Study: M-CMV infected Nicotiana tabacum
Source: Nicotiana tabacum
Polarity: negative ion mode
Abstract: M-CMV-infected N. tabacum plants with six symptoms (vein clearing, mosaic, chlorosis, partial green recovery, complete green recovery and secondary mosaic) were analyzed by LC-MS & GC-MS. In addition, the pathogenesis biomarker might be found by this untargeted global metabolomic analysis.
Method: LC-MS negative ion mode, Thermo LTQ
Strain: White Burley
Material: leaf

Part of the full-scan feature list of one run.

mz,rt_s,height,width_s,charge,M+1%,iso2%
567.5,323,2.3e3,3,-,-,-
803.7,323,2.2e3,3,-,-,-
865.5,323,2.1e3,3,-,-,-
707.7,323,2.0e3,2,-,-,-
421.4,323,9.5e3,2,-,-,-
685.6,323,7.8e3,4,-,-,-
777.6,323,6.8e3,10,-,-,-
336.7,323,4.5e3,4,-,-,-
513.5,323,3.6e3,4,-,-,-
514.4,323,3.5e3,2,-,-,-
859.7,323,3.3e3,3,-,-,-
697.1,323,2.8e3,5,-,-,-
954.2,323,2.3e3,4,-,-,-
664.8,323,2.2e3,3,-,-,-
971.3,323,2.0e3,6,-,-,-
527.5,324,9.7e3,4,-,-,-
586.5,324,8.9e3,2,-,-,-
379.3,324,8.6e3,2,-,-,-
469.4,324,8.4e3,2,-,-,-
862.3,324,7.6e3,2,-,-,-
737.4,324,7.4e3,4,-,-,-
367.2,324,6.8e3,2,-,-,-
449.5,324,6.8e3,2,-,-,-
416.4,324,4.6e3,3,-,-,-
792.7,324,4.6e3,6,-,-,-
787.8,324,3.9e3,3,-,-,-
599.4,324,3.8e3,7,-,-,-
938.3,324,3.3e3,4,-,-,-
708.7,324,3.2e3,5,-,-,-
705.4,324,2.9e3,5,-,-,-
175.1,324,2.7e3,13,-,-,-
207.2,324,2.6e3,4,-,-,-
181.2,324,2.3e3,5,-,-,-
98.1,324,2.2e3,4,-,-,-
439.2,324,2.1e3,4,-,-,-
958.2,324,1.7e3,4,-,-,-
737.6,324,8.6e3,3,-,-,-
662.9,324,5.5e3,2,-,-,-
763.3,324,5.1e3,3,-,-,-
146.1,324,4.9e3,16,-,-,-
553.5,324,4.7e3,6,-,-,-
382.6,324,4.7e3,3,-,-,-
467.5,324,4.2e3,5,-,-,-
753.8,324,3.7e3,3,-,-,-
533.6,324,3.4e3,4,-,-,-
453.5,324,2.6e3,15,-,-,-
694.8,324,2.1e3,2,-,-,-
699.6,325,9.6e3,6,-,-,-
755.6,325,4.5e3,2,-,-,-
292.5,325,4.5e3,2,-,-,-
730.8,325,3.5e3,5,-,-,-
472.6,325,3.1e3,6,-,-,-
219.3,325,2.7e3,23,-,-,-
774.6,325,1.6e3,4,-,-,-
861.4,325,5.7e3,4,-,-,-
532.1,325,5.6e3,3,-,-,-
531.3,325,4.7e3,2,-,-,-
988.7,325,3.6e3,6,-,-,-
363.4,325,3.0e3,7,-,-,-
490.7,325,2.9e3,7,-,-,-
690.7,325,2.8e3,3,-,-,-
182.3,325,2.7e3,7,-,-,-
763.9,325,2.4e3,3,-,-,-
221.2,325,8.6e3,2,-,-,-
320.5,325,7.5e3,2,-,-,-
622.8,325,5.8e3,3,-,-,-
654.6,325,4.9e3,2,-,-,-
834.7,325,4.5e3,3,-,-,-
786.6,325,4.0e3,3,-,-,-
361.4,325,4.0e3,3,-,-,-
391.4,325,3.9e3,6,-,-,-
141.1,325,3.3e3,3,-,-,-
389.4,325,2.6e3,2,-,-,-
223.2,325,2.3e3,3,-,-,-
552.7,325,2.3e3,3,-,-,-
136.0,325,2.1e3,4,-,-,-
611.6,325,2.0e3,2,-,-,-
94.0,325,1.5e3,3,-,-,-
676.9,326,4.3e3,3,-,-,-
724.5,326,4.3e3,6,-,-,-
869.5,326,2.7e3,4,-,-,-
169.2,326,2.1e3,8,-,-,-
523.4,326,1.8e3,2,-,-,-
672.7,326,8.0e3,2,-,-,-
770.7,326,7.4e3,4,1,68,-
286.3,326,5.9e3,2,-,-,-
837.6,326,4.1e3,6,-,-,-
504.6,326,3.4e3,2,-,-,-
920.7,326,3.3e3,4,-,-,-
769.7,326,3.2e3,8,-,-,-
569.5,326,2.6e3,5,-,-,-
205.2,326,2.6e3,3,-,-,-
116.1,326,2.0e3,6,-,-,-
857.6,326,1.4e3,4,-,-,-
759.0,326,9.2e3,5,-,-,-
506.7,326,6.1e3,2,-,-,-
673.8,326,5.8e3,3,-,-,-
728.5,326,5.5e3,3,-,-,-
778.5,326,5.3e3,8,-,-,-
774.0,326,5.1e3,2,-,-,-
729.5,326,4.8e3,5,-,-,-
731.7,326,4.5e3,7,1,53,-
640.7,326,4.4e3,2,-,-,-
738.8,326,4.4e3,2,-,-,-
744.6,326,4.3e3,4,-,-,-
774.9,326,4.3e3,4,-,-,-
414.4,326,4.1e3,5,-,-,-
541.5,326,4.0e3,4,-,-,-
953.4,326,3.6e3,8,1,71,-
626.9,326,3.6e3,2,-,-,-
377.1,326,3.5e3,4,-,-,-
763.7,326,3.4e3,4,-,-,-
627.8,326,3.3e3,4,-,-,-
451.6,326,3.2e3,3,-,-,-
845.7,326,3.2e3,7,-,-,-
679.5,326,3.1e3,6,-,-,-
651.8,326,2.5e3,5,-,-,-
172.4,327,8.0e3,2,-,-,-
727.6,327,5.6e3,3,-,-,-
374.7,327,4.2e3,2,-,-,-
623.9,327,3.4e3,6,-,-,-
638.6,327,3.3e3,5,-,-,-
226.3,327,3.0e3,15,-,-,-
858.3,327,2.7e3,3,-,-,-
513.5,327,2.6e3,7,-,-,-
746.9,327,2.5e3,4,-,-,-
511.5,327,4.5e3,3,-,-,-
878.6,327,4.3e3,4,-,-,-
550.6,327,3.2e3,8,-,-,-
702.9,327,2.9e3,4,-,-,-
690.5,327,2.9e3,3,-,-,-
438.6,327,2.5e3,4,-,-,-
546.8,327,2.2e3,4,-,-,-
244.3,328,9.2e3,3,-,-,-
106.3,328,9.0e3,5,-,-,-
307.4,328,7.4e3,2,-,-,-
457.5,328,6.4e3,3,-,-,-
335.4,328,5.0e3,4,-,-,-
872.7,328,4.8e3,2,-,-,-
400.4,328,3.7e3,4,-,-,-
876.6,328,3.5e3,3,-,-,-
458.6,328,3.4e3,4,-,-,-
722.7,328,2.9e3,2,-,-,-
932.6,328,2.8e3,3,1,68,-
406.4,328,7.0e3,4,-,-,-
262.3,328,6.7e3,2,-,-,-
429.3,328,6.5e3,5,-,-,-
356.2,328,5.5e3,2,-,-,-
983.6,328,3.7e3,6,1,97,-
463.5,328,3.6e3,8,-,-,-
617.5,328,3.5e3,7,-,-,-
496.2,328,3.3e3,6,-,-,-
689.0,328,3.2e3,7,-,-,-
827.7,328,2.8e3,6,-,-,-
824.6,328,2.5e3,9,-,-,-
871.5,328,1.9e3,2,-,-,-
516.8,328,9.2e3,3,-,-,-
455.3,328,6.7e3,6,-,-,-
829.9,328,6.6e3,4,-,-,-
868.4,328,6.5e3,2,-,-,-
603.0,328,5.8e3,3,-,-,-
799.6,328,5.6e3,4,-,-,-
716.9,328,5.0e3,8,-,-,-
965.0,328,3.7e3,4,-,-,-
704.8,328,3.2e3,3,-,-,-
263.4,328,2.8e3,2,-,-,-
798.7,328,2.4e3,6,-,-,-
826.4,329,5.0e3,2,-,-,-
956.4,329,3.3e3,5,-,-,-
380.8,329,2.7e3,4,-,-,-
841.0,329,2.1e3,4,-,-,-
934.7,329,1.5e3,4,-,-,-
813.7,329,8.1e3,3,-,-,-
499.4,329,6.7e3,2,-,-,-
895.5,329,3.8e3,4,-,-,-
801.6,329,3.0e3,4,-,-,-
883.0,329,2.8e3,3,-,-,-
547.5,329,2.2e3,6,-,-,-
407.5,330,8.8e3,8,-,-,-
865.7,330,4.4e3,2,-,-,-
820.8,330,4.1e3,4,-,-,-
811.7,330,3.8e3,8,-,-,-
812.7,330,3.3e3,18,-,-,-
788.7,330,3.2e3,3,-,-,-
378.4,330,3.1e3,2,-,-,-
857.5,330,2.9e3,4,-,-,-
424.4,330,2.6e3,5,-,-,-
787.8,330,2.6e3,2,-,-,-
900.6,330,9.1e3,3,1,70,29
917.6,330,5.2e3,6,-,-,-
354.4,330,4.0e3,4,-,-,-
890.5,330,3.3e3,4,-,-,-
388.8,330,2.9e3,2,-,-,-
289.3,330,2.7e3,5,-,-,-
963.7,330,2.6e3,3,-,-,-
377.4,330,2.5e3,3,-,-,-
725.5,331,9.8e3,2,-,-,-
751.1,331,9.6e3,3,-,-,-
966.9,331,5.8e3,3,-,-,-
643.6,331,4.0e3,3,-,-,-
